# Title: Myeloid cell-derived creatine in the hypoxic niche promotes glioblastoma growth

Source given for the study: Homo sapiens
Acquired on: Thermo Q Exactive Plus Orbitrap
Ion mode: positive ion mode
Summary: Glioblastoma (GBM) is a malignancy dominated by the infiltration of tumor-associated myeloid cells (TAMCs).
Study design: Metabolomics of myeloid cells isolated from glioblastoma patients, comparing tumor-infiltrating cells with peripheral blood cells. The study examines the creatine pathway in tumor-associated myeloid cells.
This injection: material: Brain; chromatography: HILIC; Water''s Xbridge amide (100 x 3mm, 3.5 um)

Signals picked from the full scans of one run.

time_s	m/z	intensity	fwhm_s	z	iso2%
424	385.2442	2.1e5	14	-	-
424	243.0975	2.1e5	8	-	-
424	180.1019	2.1e5	12	-	-
424	266.1500	1.9e5	14	-	-
424	205.1183	1.8e5	14	-	-
424	312.1915	1.8e5	8	-	-
424	141.1384	1.7e5	12	-	-
424	239.1489	1.7e5	14	-	-
424	217.1182	1.6e5	27	-	-
424	218.1749	1.4e5	16	-	-
424	127.0501	1.1e5	14	-	-
424	373.2086	1.1e5	12	-	-
424	244.1907	1.1e5	27	-	-
424	199.1440	1.0e5	18	-	-
426	150.0761	2.3e6	50	-	-
426	227.1025	2.0e6	14	1	-
426	165.0510	1.8e6	17	-	-
426	155.0871	1.7e6	8	-	-
426	272.1604	1.5e6	12	-	-
426	152.1069	1.4e6	10	-	-
426	334.2331	1.3e6	8	-	-
426	144.1383	9.3e5	12	-	-
426	222.0550	9.1e5	17	-	-
426	116.1070	8.3e5	10	-	-
426	473.2644	7.5e5	10	-	-
426	197.0921	7.2e5	10	-	-
426	169.0970	6.7e5	14	-	-
426	285.0827	6.6e5	12	-	-
426	170.1287	6.5e5	17	-	-
426	213.1597	6.4e5	12	-	-
426	287.1389	6.3e5	12	-	-
426	206.0774	6.1e5	14	-	-
426	391.1970	5.8e5	10	-	-
426	200.0229	4.9e5	10	-	-
426	176.0916	4.8e5	14	-	-
426	168.1148	4.8e5	16	-	-
426	206.0844	4.5e5	10	-	-
426	237.1233	4.5e5	12	-	-
426	241.1545	4.2e5	12	-	-
426	507.3285	3.9e5	10	-	-
